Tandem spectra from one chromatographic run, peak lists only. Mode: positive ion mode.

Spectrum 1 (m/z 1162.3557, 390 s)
VERY STRONG (> 50 %): 758.566. STRONG (15–50 %): 759.568 / 782.567 / 783.570 / 784.580 / 808.581. MEDIUM (4–15 %): 184.073 / 1162.340. WEAK (≤ 4 %): 760.573 / 780.548 / 781.552 / 785.587 / 806.569 / 807.564.

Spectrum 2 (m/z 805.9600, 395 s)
VERY STRONG (> 50 %): 184.073 / 784.582 / 785.584. STRONG (15–50 %): 786.587. MEDIUM (4–15 %): 185.077 / 747.571. WEAK (≤ 4 %): 622.489 / 746.479 / 747.490 / 758.567 / 759.571 / 782.564 / 783.568.

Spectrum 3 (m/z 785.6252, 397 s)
VERY STRONG (> 50 %): 184.073. STRONG (15–50 %): 185.076 / 783.065. MEDIUM (4–15 %): 125.000. WEAK (≤ 4 %): 86.098 / 184.961 / 496.339 / 497.340 / 602.519.

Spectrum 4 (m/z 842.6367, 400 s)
VERY STRONG (> 50 %): 784.582. MEDIUM (4–15 %): 184.073 / 842.633.

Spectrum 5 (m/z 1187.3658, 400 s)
VERY STRONG (> 50 %): 784.580 / 806.567 / 1187.350. STRONG (15–50 %): 758.566 / 766.569 / 772.576 / 782.571 / 785.581 / 808.581. MEDIUM (4–15 %): 184.071 / 796.563 / 797.582 / 807.572 / 809.589.

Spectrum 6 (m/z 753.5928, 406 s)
VERY STRONG (> 50 %): 753.583. STRONG (15–50 %): 694.513. MEDIUM (4–15 %): 184.073 / 570.520 / 612.537. WEAK (≤ 4 %): 388.295 / 610.532 / 611.534 / 612.504 / 731.621 / 734.566 / 734.591 / 742.550 / 751.175.

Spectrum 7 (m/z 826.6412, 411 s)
VERY STRONG (> 50 %): 768.586. STRONG (15–50 %): 826.637. MEDIUM (4–15 %): 184.073.

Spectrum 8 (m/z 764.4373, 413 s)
VERY STRONG (> 50 %): 184.073. STRONG (15–50 %): 185.076 / 186.078 / 579.532 / 623.535. MEDIUM (4–15 %): 187.080 / 760.587 / 761.580. WEAK (≤ 4 %): 762.138.

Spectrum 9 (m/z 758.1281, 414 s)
VERY STRONG (> 50 %): 184.074. WEAK (≤ 4 %): 86.098 / 125.000 / 739.607.

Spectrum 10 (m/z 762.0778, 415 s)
VERY STRONG (> 50 %): 184.073. STRONG (15–50 %): 185.077. MEDIUM (4–15 %): 125.000. WEAK (≤ 4 %): 86.098 / 759.139.

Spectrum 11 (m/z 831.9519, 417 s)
VERY STRONG (> 50 %): 184.073 / 810.596 / 811.596. MEDIUM (4–15 %): 185.076 / 773.586 / 812.605. WEAK (≤ 4 %): 648.564 / 773.508.

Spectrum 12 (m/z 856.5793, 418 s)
VERY STRONG (> 50 %): 856.576. STRONG (15–50 %): 797.505. MEDIUM (4–15 %): 673.513 / 798.594. WEAK (≤ 4 %): 184.073 / 513.242 / 651.531 / 811.598 / 835.598.

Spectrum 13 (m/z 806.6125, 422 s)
VERY STRONG (> 50 %): 184.073 / 786.589. MEDIUM (4–15 %): 760.583 / 761.590 / 784.595 / 785.574. WEAK (≤ 4 %): 125.000 / 502.322 / 506.351 / 524.380 / 761.568 / 784.564 / 787.596.

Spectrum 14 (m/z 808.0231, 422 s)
VERY STRONG (> 50 %): 786.599 / 787.602. STRONG (15–50 %): 184.074 / 788.604. WEAK (≤ 4 %): 185.077 / 761.582.

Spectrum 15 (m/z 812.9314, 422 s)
VERY STRONG (> 50 %): 184.073. STRONG (15–50 %): 185.077 / 186.078. MEDIUM (4–15 %): 125.000 / 809.991. WEAK (≤ 4 %): 86.098.

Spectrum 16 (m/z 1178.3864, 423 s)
VERY STRONG (> 50 %): 760.581 / 786.595 / 810.594. STRONG (15–50 %): 787.606. MEDIUM (4–15 %): 184.072 / 761.591 / 783.570 / 784.568 / 808.584 / 811.605. WEAK (≤ 4 %): 759.564 / 784.618 / 788.595 / 811.584.

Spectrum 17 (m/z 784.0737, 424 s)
VERY STRONG (> 50 %): 184.073. MEDIUM (4–15 %): 185.076 / 761.586 / 762.587. WEAK (≤ 4 %): 125.000 / 760.584 / 763.598.

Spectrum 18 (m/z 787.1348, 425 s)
VERY STRONG (> 50 %): 184.073. MEDIUM (4–15 %): 125.000 / 784.068. WEAK (≤ 4 %): 86.098 / 185.076 / 524.370.

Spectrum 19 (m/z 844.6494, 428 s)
VERY STRONG (> 50 %): 786.597. STRONG (15–50 %): 844.648. MEDIUM (4–15 %): 184.073.

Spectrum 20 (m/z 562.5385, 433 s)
VERY STRONG (> 50 %): 562.538. STRONG (15–50 %): 195.123 / 517.461 / 527.448. MEDIUM (4–15 %): 133.087 / 201.091 / 264.269 / 282.282. WEAK (≤ 4 %): 89.062 / 177.113 / 252.267 / 363.313 / 377.319 / 545.452.

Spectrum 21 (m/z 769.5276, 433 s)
VERY STRONG (> 50 %): 628.536. STRONG (15–50 %): 184.073. MEDIUM (4–15 %): 185.076 / 341.305 / 342.308 / 627.531 / 769.524. WEAK (≤ 4 %): 575.515 / 760.578 / 767.110.

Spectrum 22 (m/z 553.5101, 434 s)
VERY STRONG (> 50 %): 264.269 / 265.273 / 535.528. STRONG (15–50 %): 517.518. MEDIUM (4–15 %): 252.269 / 253.273 / 282.280 / 283.283 / 505.517. WEAK (≤ 4 %): 270.280 / 271.283 / 534.526.

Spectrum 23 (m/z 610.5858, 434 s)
VERY STRONG (> 50 %): 610.586. STRONG (15–50 %): 59.063. MEDIUM (4–15 %): 575.492. WEAK (≤ 4 %): 264.265 / 283.263 / 311.260 / 311.285 / 313.267 / 337.269 / 338.280 / 339.290 / 355.074 / 534.525 / 593.503.

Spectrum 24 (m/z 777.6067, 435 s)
VERY STRONG (> 50 %): 385.275 / 386.278 / 636.543. STRONG (15–50 %): 392.293 / 393.296. MEDIUM (4–15 %): 184.074 / 307.297 / 508.281 / 509.285 / 759.549 / 775.080. WEAK (≤ 4 %): 294.316 / 308.306 / 635.538.

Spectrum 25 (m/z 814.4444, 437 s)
VERY STRONG (> 50 %): 184.074. STRONG (15–50 %): 185.077. MEDIUM (4–15 %): 186.078 / 812.007. WEAK (≤ 4 %): 125.000.

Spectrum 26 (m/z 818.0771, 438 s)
VERY STRONG (> 50 %): 184.073 / 759.633. MEDIUM (4–15 %): 185.078 / 758.514 / 760.579 / 806.564 / 812.621 / 814.608 / 814.638 / 818.082. WEAK (≤ 4 %): 186.078 / 787.612 / 812.593 / 813.616.

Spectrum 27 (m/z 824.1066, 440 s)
VERY STRONG (> 50 %): 184.073. STRONG (15–50 %): 812.618. MEDIUM (4–15 %): 185.078 / 813.617 / 824.104. WEAK (≤ 4 %): 125.000 / 651.530 / 765.625 / 775.521 / 776.528 / 794.597 / 820.616.

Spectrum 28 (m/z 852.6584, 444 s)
VERY STRONG (> 50 %): 794.600. STRONG (15–50 %): 184.073. MEDIUM (4–15 %): 792.508 / 793.496. WEAK (≤ 4 %): 790.503.

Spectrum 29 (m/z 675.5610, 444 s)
VERY STRONG (> 50 %): 675.564. STRONG (15–50 %): 59.063. MEDIUM (4–15 %): 184.077. WEAK (≤ 4 %): 195.045.

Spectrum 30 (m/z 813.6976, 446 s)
VERY STRONG (> 50 %): 184.073. STRONG (15–50 %): 185.077. MEDIUM (4–15 %): 186.078 / 811.004. WEAK (≤ 4 %): 86.098 / 125.000 / 795.664.

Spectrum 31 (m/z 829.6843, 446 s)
VERY STRONG (> 50 %): 184.073 / 771.606. MEDIUM (4–15 %): 385.273 / 386.275 / 444.322 / 445.325 / 688.575 / 770.566 / 770.595. WEAK (≤ 4 %): 185.075 / 186.075 / 811.670 / 812.612 / 826.983.

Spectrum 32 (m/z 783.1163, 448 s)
VERY STRONG (> 50 %): 184.074. STRONG (15–50 %): 762.595 / 764.636. MEDIUM (4–15 %): 264.268 / 584.579 / 599.497 / 602.582 / 641.575 / 760.574 / 760.599 / 762.619 / 763.605. WEAK (≤ 4 %): 236.238 / 759.630.

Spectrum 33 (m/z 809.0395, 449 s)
VERY STRONG (> 50 %): 184.073 / 788.608. STRONG (15–50 %): 749.567. MEDIUM (4–15 %): 624.566 / 625.563 / 748.556 / 749.510 / 762.584 / 762.608 / 789.613. WEAK (≤ 4 %): 625.526 / 655.556 / 786.590 / 796.621.

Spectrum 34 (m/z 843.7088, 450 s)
VERY STRONG (> 50 %): 785.649. STRONG (15–50 %): 184.073. MEDIUM (4–15 %): 843.701. WEAK (≤ 4 %): 784.561.

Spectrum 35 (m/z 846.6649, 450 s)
VERY STRONG (> 50 %): 788.614. MEDIUM (4–15 %): 184.074.

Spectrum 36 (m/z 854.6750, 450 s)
VERY STRONG (> 50 %): 796.617. STRONG (15–50 %): 854.666. MEDIUM (4–15 %): 184.073.

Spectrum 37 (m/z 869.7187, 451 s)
VERY STRONG (> 50 %): 811.665. STRONG (15–50 %): 184.073. MEDIUM (4–15 %): 811.596 / 869.716.

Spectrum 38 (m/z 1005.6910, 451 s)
VERY STRONG (> 50 %): 811.664. STRONG (15–50 %): 1005.693. MEDIUM (4–15 %): 184.072. WEAK (≤ 4 %): 788.622 / 810.596.

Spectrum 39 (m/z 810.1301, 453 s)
VERY STRONG (> 50 %): 184.074 / 789.618 / 791.654. STRONG (15–50 %): 627.533 / 629.604 / 751.520 / 788.610 / 790.615 / 807.626. MEDIUM (4–15 %): 262.254 / 605.543 / 785.651 / 808.591 / 810.125.

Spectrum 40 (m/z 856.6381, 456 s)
VERY STRONG (> 50 %): 856.641. MEDIUM (4–15 %): 184.074 / 798.629. WEAK (≤ 4 %): 797.624 / 853.894.

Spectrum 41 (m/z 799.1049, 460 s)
VERY STRONG (> 50 %): 184.074. MEDIUM (4–15 %): 185.078 / 411.046 / 788.609 / 789.612 / 799.107. WEAK (≤ 4 %): 125.000 / 186.079 / 217.017 / 773.633 / 781.628 / 786.654 / 790.616 / 796.080.

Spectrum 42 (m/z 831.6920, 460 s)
VERY STRONG (> 50 %): 831.690. STRONG (15–50 %): 184.073 / 773.646. WEAK (≤ 4 %): 185.077 / 829.014.

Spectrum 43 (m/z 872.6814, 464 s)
VERY STRONG (> 50 %): 814.629. MEDIUM (4–15 %): 184.074.

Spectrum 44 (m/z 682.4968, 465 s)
VERY STRONG (> 50 %): 665.458. STRONG (15–50 %): 609.395. MEDIUM (4–15 %): 496.270 / 497.273 / 552.330 / 553.332 / 664.454 / 682.491. WEAK (≤ 4 %): 439.208 / 440.197 / 441.218 / 608.393.

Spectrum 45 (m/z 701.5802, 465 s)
VERY STRONG (> 50 %): 701.576. MEDIUM (4–15 %): 59.063. WEAK (≤ 4 %): 184.070.

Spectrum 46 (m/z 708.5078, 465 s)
VERY STRONG (> 50 %): 663.449 / 708.512. STRONG (15–50 %): 495.263 / 551.328 / 607.385 / 667.234. MEDIUM (4–15 %): 439.203. WEAK (≤ 4 %): 383.135 / 567.576 / 651.204 / 663.526 / 665.815.

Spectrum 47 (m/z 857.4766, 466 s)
VERY STRONG (> 50 %): 799.659 / 857.476. STRONG (15–50 %): 184.074 / 195.036. WEAK (≤ 4 %): 116.969 / 185.075 / 674.517 / 762.529 / 781.660 / 797.614 / 798.543 / 798.617.

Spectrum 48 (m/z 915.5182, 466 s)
VERY STRONG (> 50 %): 721.502. STRONG (15–50 %): 253.091. MEDIUM (4–15 %): 195.038 / 857.484 / 857.640 / 915.505. WEAK (≤ 4 %): 59.063 / 59.070 / 184.072 / 721.588 / 818.640 / 833.632 / 855.596.

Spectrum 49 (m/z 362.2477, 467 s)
VERY STRONG (> 50 %): 326.233. STRONG (15–50 %): 251.198 / 280.229 / 327.282. MEDIUM (4–15 %): 81.070 / 233.198 / 241.993 / 308.216 / 308.225 / 326.249 / 327.040 / 327.263 / 344.241 / 344.260.

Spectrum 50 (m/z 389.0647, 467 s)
VERY STRONG (> 50 %): 195.036. STRONG (15–50 %): 116.968 / 371.055. MEDIUM (4–15 %): 389.067. WEAK (≤ 4 %): 134.979 / 152.990.

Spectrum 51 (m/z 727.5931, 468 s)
VERY STRONG (> 50 %): 727.593. STRONG (15–50 %): 686.443. MEDIUM (4–15 %): 59.066 / 709.617. WEAK (≤ 4 %): 253.090 / 589.417 / 686.414.

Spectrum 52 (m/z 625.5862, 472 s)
VERY STRONG (> 50 %): 590.519. STRONG (15–50 %): 325.271 / 326.280 / 340.293 / 625.592. MEDIUM (4–15 %): 59.063 / 237.077 / 327.291 / 328.292 / 338.275 / 339.290 / 608.534. WEAK (≤ 4 %): 339.270 / 562.548.

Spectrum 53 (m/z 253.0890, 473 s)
VERY STRONG (> 50 %): 116.968 / 195.036. STRONG (15–50 %): 59.063. MEDIUM (4–15 %): 134.979 / 253.089. WEAK (≤ 4 %): 88.938 / 114.950 / 152.991.

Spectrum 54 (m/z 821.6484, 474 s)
VERY STRONG (> 50 %): 821.642. STRONG (15–50 %): 762.577 / 763.602. MEDIUM (4–15 %): 184.073 / 638.583. WEAK (≤ 4 %): 185.075 / 612.609 / 809.644 / 810.635 / 813.683 / 818.979 / 819.021.

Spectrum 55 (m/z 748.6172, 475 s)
VERY STRONG (> 50 %): 748.613. STRONG (15–50 %): 184.073 / 607.564. WEAK (≤ 4 %): 746.229.

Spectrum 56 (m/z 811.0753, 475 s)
VERY STRONG (> 50 %): 792.666. STRONG (15–50 %): 264.269 / 612.610 / 627.584 / 630.614 / 751.576. MEDIUM (4–15 %): 184.073 / 648.625 / 750.566. WEAK (≤ 4 %): 282.280 / 600.604 / 614.628 / 626.593 / 808.094.

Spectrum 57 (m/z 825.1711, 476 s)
VERY STRONG (> 50 %): 184.073 / 813.685 / 814.682. STRONG (15–50 %): 776.592 / 825.169. MEDIUM (4–15 %): 652.602 / 653.607 / 766.553 / 776.540 / 776.562 / 777.576 / 777.599 / 777.631 / 820.171.

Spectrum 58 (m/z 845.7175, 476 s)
VERY STRONG (> 50 %): 787.664. STRONG (15–50 %): 184.073. MEDIUM (4–15 %): 787.593 / 845.716.

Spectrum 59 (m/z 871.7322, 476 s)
VERY STRONG (> 50 %): 813.681. STRONG (15–50 %): 871.727. MEDIUM (4–15 %): 184.074. WEAK (≤ 4 %): 813.611.

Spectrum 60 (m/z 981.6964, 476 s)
VERY STRONG (> 50 %): 787.665. STRONG (15–50 %): 981.691. MEDIUM (4–15 %): 184.073. WEAK (≤ 4 %): 769.662 / 786.601.

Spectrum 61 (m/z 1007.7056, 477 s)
VERY STRONG (> 50 %): 813.680. STRONG (15–50 %): 1007.704. MEDIUM (4–15 %): 184.073.

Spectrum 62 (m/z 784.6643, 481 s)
VERY STRONG (> 50 %): 766.652. STRONG (15–50 %): 184.074 / 264.269 / 604.599. MEDIUM (4–15 %): 586.592 / 622.612. WEAK (≤ 4 %): 236.235 / 282.280 / 574.588 / 588.611 / 601.510 / 643.595 / 725.500.

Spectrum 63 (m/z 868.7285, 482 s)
VERY STRONG (> 50 %): 810.598. STRONG (15–50 %): 868.728. MEDIUM (4–15 %): 184.074 / 792.669. WEAK (≤ 4 %): 59.064 / 630.614 / 810.685 / 838.624.

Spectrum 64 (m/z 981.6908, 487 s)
VERY STRONG (> 50 %): 787.663. STRONG (15–50 %): 981.679. MEDIUM (4–15 %): 184.074 / 787.601. WEAK (≤ 4 %): 643.520 / 786.609.

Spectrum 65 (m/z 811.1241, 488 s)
VERY STRONG (> 50 %): 184.073 / 751.575 / 792.664. STRONG (15–50 %): 262.254 / 627.582 / 630.610. MEDIUM (4–15 %): 264.267 / 605.537 / 612.615 / 628.595 / 630.637 / 648.637 / 751.504 / 811.117.

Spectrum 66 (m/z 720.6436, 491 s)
VERY STRONG (> 50 %): 579.534 / 720.644. STRONG (15–50 %): 100.113 / 184.075. MEDIUM (4–15 %): 321.216 / 621.587 / 660.496. WEAK (≤ 4 %): 59.062 / 262.259 / 322.215 / 375.280 / 603.565 / 620.596 / 703.473.

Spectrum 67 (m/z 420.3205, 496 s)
VERY STRONG (> 50 %): 420.320. STRONG (15–50 %): 185.082 / 273.093 / 312.999 / 325.036 / 329.159 / 367.328 / 385.344 / 403.227 / 411.316. MEDIUM (4–15 %): 129.017 / 217.038 / 259.168 / 403.146.

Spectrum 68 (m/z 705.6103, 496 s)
VERY STRONG (> 50 %): 59.063 / 184.072. STRONG (15–50 %): 185.073 / 564.544 / 687.460. MEDIUM (4–15 %): 326.237 / 432.086 / 629.596.

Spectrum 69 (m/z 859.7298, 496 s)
VERY STRONG (> 50 %): 801.679. STRONG (15–50 %): 859.727. MEDIUM (4–15 %): 184.073.

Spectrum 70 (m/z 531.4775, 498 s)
VERY STRONG (> 50 %): 149.060 / 419.353 / 475.413. STRONG (15–50 %): 107.050 / 167.069 / 195.034 / 219.188 / 324.902 / 337.152 / 427.002 / 531.471. MEDIUM (4–15 %): 337.103 / 411.036 / 475.403.

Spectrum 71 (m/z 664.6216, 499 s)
VERY STRONG (> 50 %): 629.548. STRONG (15–50 %): 339.288 / 646.610 / 647.551. MEDIUM (4–15 %): 264.268 / 337.270 / 341.309 / 363.292 / 365.305 / 367.317 / 552.336 / 616.578 / 628.596. WEAK (≤ 4 %): 496.269.

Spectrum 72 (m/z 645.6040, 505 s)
VERY STRONG (> 50 %): 195.034 / 253.091. STRONG (15–50 %): 59.064 / 451.213. MEDIUM (4–15 %): 460.288.

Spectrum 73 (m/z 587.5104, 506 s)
VERY STRONG (> 50 %): 587.509. STRONG (15–50 %): 59.063. MEDIUM (4–15 %): 195.040 / 552.499. WEAK (≤ 4 %): 353.247.

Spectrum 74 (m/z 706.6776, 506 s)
VERY STRONG (> 50 %): 706.671. MEDIUM (4–15 %): 59.062 / 512.439 / 647.524. WEAK (≤ 4 %): 184.074 / 195.038 / 630.615.

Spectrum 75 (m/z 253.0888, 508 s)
VERY STRONG (> 50 %): 116.969 / 195.036. STRONG (15–50 %): 59.064. MEDIUM (4–15 %): 134.980 / 253.091. WEAK (≤ 4 %): 88.938 / 114.954 / 152.988.

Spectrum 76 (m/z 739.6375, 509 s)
VERY STRONG (> 50 %): 739.648. MEDIUM (4–15 %): 59.065 / 113.145.

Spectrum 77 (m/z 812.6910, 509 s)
VERY STRONG (> 50 %): 794.679. STRONG (15–50 %): 184.073 / 264.269 / 632.631. MEDIUM (4–15 %): 614.619 / 650.646. WEAK (≤ 4 %): 185.075 / 252.269 / 282.278 / 368.392 / 602.621 / 616.646 / 671.645 / 786.608.

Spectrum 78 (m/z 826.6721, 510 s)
VERY STRONG (> 50 %): 826.667. STRONG (15–50 %): 184.074 / 815.696. MEDIUM (4–15 %): 778.609. WEAK (≤ 4 %): 467.359 / 654.611 / 654.638 / 768.581 / 778.586 / 797.142 / 808.699 / 813.679 / 814.693 / 824.010.

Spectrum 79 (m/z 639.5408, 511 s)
VERY STRONG (> 50 %): 639.546. STRONG (15–50 %): 59.063 / 604.541. MEDIUM (4–15 %): 195.036 / 339.288 / 340.289 / 566.241 / 621.601 / 622.301 / 622.325. WEAK (≤ 4 %): 311.295 / 341.306 / 510.184 / 603.550.

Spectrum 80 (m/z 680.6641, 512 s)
VERY STRONG (> 50 %): 680.663. MEDIUM (4–15 %): 59.064 / 663.449. WEAK (≤ 4 %): 264.270 / 439.200 / 495.263 / 551.323 / 604.600 / 607.389 / 622.607 / 662.639 / 678.471.

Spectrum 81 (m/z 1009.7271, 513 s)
VERY STRONG (> 50 %): 815.695. STRONG (15–50 %): 1009.721. MEDIUM (4–15 %): 184.074.

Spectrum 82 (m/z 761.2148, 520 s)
VERY STRONG (> 50 %): 761.218. STRONG (15–50 %): 184.073. MEDIUM (4–15 %): 281.053 / 506.105. WEAK (≤ 4 %): 185.076 / 282.051 / 283.051 / 342.023 / 343.018 / 418.027 / 430.086 / 432.088 / 504.100 / 505.104.

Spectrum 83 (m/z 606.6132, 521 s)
VERY STRONG (> 50 %): 606.616. STRONG (15–50 %): 266.285 / 588.604. MEDIUM (4–15 %): 340.357. WEAK (≤ 4 %): 59.063 / 195.036 / 217.022 / 264.278 / 284.296 / 589.542 / 604.688.

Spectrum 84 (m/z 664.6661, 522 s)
VERY STRONG (> 50 %): 664.669. STRONG (15–50 %): 646.650. MEDIUM (4–15 %): 59.063 / 552.331 / 608.389 / 628.644 / 646.613 / 647.534. WEAK (≤ 4 %): 278.286 / 279.282 / 280.287 / 496.275 / 629.530 / 647.663.

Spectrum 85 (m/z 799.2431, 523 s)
VERY STRONG (> 50 %): 217.019 / 411.046 / 799.250. STRONG (15–50 %): 184.074 / 605.072. MEDIUM (4–15 %): 59.063 / 587.046 / 587.069 / 781.078 / 782.491. WEAK (≤ 4 %): 607.043 / 778.617 / 796.642.

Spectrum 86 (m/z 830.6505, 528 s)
VERY STRONG (> 50 %): 184.074 / 195.036. MEDIUM (4–15 %): 116.967 / 185.077 / 618.620 / 828.064. WEAK (≤ 4 %): 618.003 / 647.488.

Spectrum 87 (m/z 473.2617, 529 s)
VERY STRONG (> 50 %): 473.266. STRONG (15–50 %): 195.037 / 237.084. MEDIUM (4–15 %): 59.064 / 279.105. WEAK (≤ 4 %): 116.964 / 279.088 / 353.202 / 390.976.

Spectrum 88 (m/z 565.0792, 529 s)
VERY STRONG (> 50 %): 371.053. STRONG (15–50 %): 195.036 / 329.007. MEDIUM (4–15 %): 268.947 / 310.998 / 565.079. WEAK (≤ 4 %): 116.970 / 159.011 / 353.045.

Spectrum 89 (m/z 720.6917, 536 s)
VERY STRONG (> 50 %): 720.694. STRONG (15–50 %): 579.533. MEDIUM (4–15 %): 59.063 / 369.350 / 621.632 / 662.633. WEAK (≤ 4 %): 184.072 / 525.574 / 644.655 / 685.486 / 685.576 / 685.606 / 702.673 / 703.556.

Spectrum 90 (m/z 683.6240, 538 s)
VERY STRONG (> 50 %): 683.616. STRONG (15–50 %): 385.345 / 386.349 / 578.534 / 665.664 / 672.613. MEDIUM (4–15 %): 367.344 / 368.337 / 383.315 / 384.316 / 409.329 / 620.645 / 638.634 / 666.450.

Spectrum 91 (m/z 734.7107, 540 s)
VERY STRONG (> 50 %): 734.709. MEDIUM (4–15 %): 59.064 / 184.073 / 437.357 / 609.248 / 635.650. WEAK (≤ 4 %): 264.263 / 356.970 / 465.395 / 489.387 / 547.454 / 601.512 / 635.674 / 699.652.

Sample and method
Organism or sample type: Homo sapiens
Sample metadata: material: serum; clinical group: stopped therapy within 6 months due to arthralgia; time: 3 months; treatment: aromatase inhibitor therapy; method: positive mode
Title: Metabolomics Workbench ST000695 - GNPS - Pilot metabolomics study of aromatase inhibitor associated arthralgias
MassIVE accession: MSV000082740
